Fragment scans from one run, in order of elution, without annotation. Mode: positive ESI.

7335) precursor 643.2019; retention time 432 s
528.155 ... 100%; 86.100 ... 40%; 204.086 ... 40%; 215.100 ... 40%; 641.207 ... 40%; 98.059 ... 20%; 130.036 ... 20%; 183.062 ... 20%; 186.077 ... 20%; 297.155 ... 20%; 345.135 ... 20%; 365.103 ... 20%; 366.124 ... 20%; 463.117 ... 20%

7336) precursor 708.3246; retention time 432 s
708.335 ... 100%; 643.194 ... 45%; 690.301 ... 38%; 187.112 ... 28%; 125.070 ... 11%; 126.058 ... 6%; 184.073 ... 6%; 204.092 ... 6%; 374.164 ... 6%; 450.106 ... 6%; 490.108 ... 6%; 501.126 ... 6%; 504.217 ... 6%; 562.229 ... 6%

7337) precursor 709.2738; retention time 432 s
709.266 ... 100%; 665.263 ... 13%; 418.178 ... 5%; 249.109 ... 5%; 231.098 ... 4%; 690.312 ... 4%; 187.106 ... 3%; 188.101 ... 3%; 691.294 ... 3%; 170.083 ... 2%; 184.077 ... 2%; 204.082 ... 2%; 222.101 ... 2%; 245.124 ... 2%

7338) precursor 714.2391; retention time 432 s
709.259 ... 100%; 418.173 ... 10%; 665.274 ... 10%; 712.008 ... 10%; 128.071 ... 5%; 168.040 ... 5%; 170.078 ... 5%; 188.091 ... 5%; 217.118 ... 5%; 249.104 ... 5%; 262.114 ... 5%; 306.156 ... 5%; 343.157 ... 5%; 473.190 ... 5%

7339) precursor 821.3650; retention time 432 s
714.237 ... 100%; 232.111 ... 41%; 479.222 ... 41%; 248.121 ... 28%; 407.160 ... 28%; 480.197 ... 28%; 714.380 ... 28%; 85.034 ... 14%; 120.060 ... 14%; 129.056 ... 14%; 204.092 ... 14%; 234.107 ... 14%; 262.130 ... 14%; 264.131 ... 14%

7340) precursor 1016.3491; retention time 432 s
479.203 ... 100%; 547.190 ... 100%; 633.205 ... 100%; 821.362 ... 100%; 1013.205 ... 100%; 527.125 ... 50%; 589.222 ... 50%; 633.657 ... 50%; 703.090 ... 50%; 714.298 ... 50%; 757.318 ... 50%; 820.344 ... 50%; 821.125 ... 50%; 821.705 ... 50%

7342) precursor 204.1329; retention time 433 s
84.086 ... 100%; 138.056 ... 28%; 96.047 ... 19%; 81.037 ... 15%; 98.063 ... 15%; 114.092 ... 15%; 126.058 ... 15%; 70.068 ... 11%; 97.033 ... 11%; 109.034 ... 11%; 130.094 ... 11%; 144.073 ... 11%; 43.024 ... 8%; 56.055 ... 8%

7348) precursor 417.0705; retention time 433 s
97.029 ... 100%; 417.067 ... 73%; 237.010 ... 63%; 337.208 ... 51%; 310.175 ... 30%; 210.147 ... 23%; 355.225 ... 23%; 213.124 ... 18%; 228.157 ... 18%; 354.249 ... 18%; 407.233 ... 18%; 126.059 ... 14%; 195.003 ... 14%; 227.179 ... 14%

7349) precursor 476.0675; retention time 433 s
139.026 ... 100%; 138.023 ... 52%; 417.070 ... 37%; 142.024 ... 27%; 184.030 ... 27%; 133.091 ... 18%; 141.019 ... 18%; 202.068 ... 18%; 283.035 ... 18%; 284.050 ... 18%; 301.051 ... 18%; 343.050 ... 18%; 355.228 ... 18%; 458.177 ... 18%

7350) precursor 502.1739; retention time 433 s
162.077 ... 100%; 338.102 ... 94%; 502.172 ... 46%; 476.322 ... 25%; 302.090 ... 19%; 320.100 ... 19%; 84.079 ... 12%; 130.107 ... 12%; 144.070 ... 12%; 284.076 ... 12%; 296.105 ... 12%; 354.227 ... 12%; 439.328 ... 12%; 440.304 ... 12%

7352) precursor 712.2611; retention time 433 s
712.252 ... 100%; 505.124 ... 6%; 694.257 ... 4%; 710.049 ... 4%; 85.029 ... 2%; 97.029 ... 2%; 126.055 ... 2%; 149.047 ... 2%; 167.051 ... 2%; 204.092 ... 2%; 217.077 ... 2%; 247.092 ... 2%; 265.085 ... 2%; 284.104 ... 2%

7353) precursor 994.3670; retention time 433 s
712.241 ... 100%; 391.169 ... 40%; 773.276 ... 26%; 204.086 ... 19%; 586.197 ... 19%; 789.246 ... 19%; 976.327 ... 19%; 188.095 ... 13%; 670.289 ... 13%; 167.056 ... 6%; 177.068 ... 6%; 265.089 ... 6%; 366.130 ... 6%; 424.128 ... 6%

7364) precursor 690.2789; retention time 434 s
527.157 ... 100%; 490.199 ... 29%; 358.158 ... 15%; 558.224 ... 15%; 184.075 ... 8%; 527.277 ... 8%; 561.187 ... 8%; 672.230 ... 8%; 72.084 ... 4%; 96.046 ... 4%; 147.064 ... 4%; 178.070 ... 4%; 201.080 ... 4%; 204.078 ... 4%

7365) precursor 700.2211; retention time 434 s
690.257 ... 100%; 221.093 ... 30%; 233.125 ... 30%; 490.180 ... 30%; 682.254 ... 30%; 204.078 ... 15%; 275.121 ... 15%; 300.157 ... 15%; 358.169 ... 15%; 391.163 ... 15%; 431.076 ... 15%; 449.170 ... 15%; 543.135 ... 15%; 558.215 ... 15%

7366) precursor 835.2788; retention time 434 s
465.173 ... 100%; 303.120 ... 56%; 700.224 ... 56%; 700.358 ... 28%; 170.074 ... 14%; 204.086 ... 14%; 355.069 ... 14%; 356.052 ... 14%; 357.058 ... 14%; 447.153 ... 14%; 500.265 ... 14%; 504.088 ... 14%; 575.131 ... 14%; 612.253 ... 14%

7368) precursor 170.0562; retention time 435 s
72.084 ... 100%; 96.071 ... 17%; 43.060 ... 10%; 70.068 ... 10%; 109.081 ... 10%; 68.053 ... 7%; 83.057 ... 7%; 91.054 ... 7%; 95.059 ... 7%; 97.069 ... 7%; 124.079 ... 7%; 41.043 ... 3%; 55.055 ... 3%; 56.056 ... 3%

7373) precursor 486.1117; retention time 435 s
210.149 ... 100%; 264.038 ... 86%; 337.211 ... 22%; 184.075 ... 16%; 114.097 ... 13%; 227.171 ... 13%; 228.159 ... 13%; 354.233 ... 13%; 100.113 ... 10%; 244.198 ... 10%; 469.310 ... 10%; 128.073 ... 6%; 143.084 ... 6%; 182.159 ... 6%

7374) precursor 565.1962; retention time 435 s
330.132 ... 100%; 126.059 ... 75%; 218.076 ... 75%; 264.040 ... 75%; 268.097 ... 50%; 312.123 ... 50%; 378.092 ... 50%; 419.171 ... 50%; 436.088 ... 50%; 490.102 ... 50%; 547.174 ... 50%; 84.082 ... 25%; 86.095 ... 25%; 127.011 ... 25%

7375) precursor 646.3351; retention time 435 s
218.113 ... 100%; 369.137 ... 100%; 628.320 ... 100%; 184.081 ... 50%; 262.121 ... 50%; 273.092 ... 50%; 330.132 ... 50%; 352.133 ... 50%; 355.077 ... 50%; 370.236 ... 50%; 388.250 ... 50%; 450.079 ... 50%; 472.163 ... 50%; 529.228 ... 50%

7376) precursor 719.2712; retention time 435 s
719.272 ... 100%; 184.070 ... 69%; 369.139 ... 22%; 646.338 ... 22%; 204.100 ... 15%; 473.218 ... 15%; 640.322 ... 15%; 646.178 ... 15%; 190.093 ... 7%; 262.128 ... 7%; 458.053 ... 7%; 467.096 ... 7%; 475.115 ... 7%; 559.188 ... 7%

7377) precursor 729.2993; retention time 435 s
583.244 ... 100%; 729.294 ... 64%; 719.260 ... 39%; 719.400 ... 23%; 184.070 ... 16%; 391.174 ... 16%; 404.168 ... 16%; 204.090 ... 8%; 254.109 ... 8%; 257.076 ... 8%; 299.113 ... 8%; 317.133 ... 8%; 369.123 ... 8%; 389.170 ... 8%

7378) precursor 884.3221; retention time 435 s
229.115 ... 100%; 439.151 ... 100%; 638.201 ... 80%; 656.204 ... 80%; 257.108 ... 60%; 293.119 ... 60%; 729.294 ... 60%; 126.058 ... 40%; 218.065 ... 40%; 239.089 ... 40%; 243.093 ... 40%; 279.105 ... 40%; 389.156 ... 40%; 411.133 ... 40%

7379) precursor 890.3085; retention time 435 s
890.303 ... 100%; 656.204 ... 8%; 439.154 ... 6%; 581.213 ... 4%; 584.225 ... 4%; 730.281 ... 4%; 872.360 ... 4%; 884.430 ... 4%; 204.082 ... 2%; 217.075 ... 2%; 218.063 ... 2%; 365.162 ... 2%; 425.179 ... 2%; 450.267 ... 2%

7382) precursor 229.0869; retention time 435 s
100.074 ... 100%; 85.067 ... 77%; 111.045 ... 47%; 128.073 ... 39%; 185.103 ... 24%; 84.084 ... 19%; 126.028 ... 19%; 127.033 ... 19%; 170.072 ... 19%; 43.023 ... 14%; 55.058 ... 14%; 82.065 ... 14%; 110.064 ... 14%; 125.022 ... 14%

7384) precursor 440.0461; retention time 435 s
138.023 ... 100%; 343.165 ... 100%; 70.066 ... 67%; 87.045 ... 67%; 141.018 ... 67%; 206.014 ... 67%; 71.071 ... 33%; 112.078 ... 33%; 113.020 ... 33%; 114.091 ... 33%; 116.064 ... 33%; 117.094 ... 33%; 120.009 ... 33%; 126.059 ... 33%

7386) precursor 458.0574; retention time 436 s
138.025 ... 100%; 141.019 ... 29%; 324.035 ... 8%; 184.030 ... 7%; 97.032 ... 5%; 300.030 ... 4%; 342.049 ... 3%; 120.015 ... 2%; 127.036 ... 2%; 254.039 ... 2%; 282.031 ... 2%; 108.015 ... 2%; 114.095 ... 2%; 210.151 ... 2%

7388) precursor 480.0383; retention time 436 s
315.034 ... 100%; 480.041 ... 48%; 160.003 ... 23%; 364.027 ... 23%; 304.099 ... 13%; 206.004 ... 10%; 170.080 ... 7%; 179.046 ... 7%; 253.037 ... 7%; 262.023 ... 7%; 279.016 ... 7%; 286.090 ... 7%; 297.015 ... 7%; 334.106 ... 7%

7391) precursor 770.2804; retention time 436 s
624.266 ... 100%; 742.277 ... 59%; 421.193 ... 36%; 314.162 ... 27%; 358.166 ... 27%; 578.208 ... 27%; 204.084 ... 18%; 330.160 ... 18%; 524.248 ... 18%; 531.218 ... 18%; 534.237 ... 18%; 553.226 ... 18%; 567.222 ... 18%; 582.155 ... 18%

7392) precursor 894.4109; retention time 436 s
504.243 ... 100%; 770.282 ... 70%; 624.266 ... 29%; 673.258 ... 19%; 742.411 ... 19%; 188.093 ... 10%; 421.178 ... 10%; 428.157 ... 10%; 512.182 ... 10%; 578.202 ... 10%; 752.191 ... 10%; 769.311 ... 10%; 769.841 ... 10%; 770.083 ... 10%

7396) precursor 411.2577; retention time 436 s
411.256 ... 100%; 366.237 ... 11%; 322.249 ... 9%; 70.067 ... 6%; 84.083 ... 6%; 111.097 ... 6%; 266.182 ... 6%; 349.257 ... 6%; 367.265 ... 6%; 380.215 ... 6%; 76.026 ... 3%; 112.085 ... 3%; 126.056 ... 3%; 127.028 ... 3%

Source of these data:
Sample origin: Haliotis discus hannai
MS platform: ABI Sciex 5600 TripleTOF
Study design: Juvenile Pacific abalone were acclimated at 10 °C or 30 °C for 62 days, then exposed to acute 31 °C heat stress. Hepatopancreas metabolomes were compared before and after heat exposure to study metabolic adaptation to heat.
Method: positive ion mode, HILIC
Treatment: 31 °C acute heat for 3 hours
Acclimation: 30 °C for 62 days
Material: hepatopancreas
Sample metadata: heat exposure: group H exposure to 31°C for 3hours
Study: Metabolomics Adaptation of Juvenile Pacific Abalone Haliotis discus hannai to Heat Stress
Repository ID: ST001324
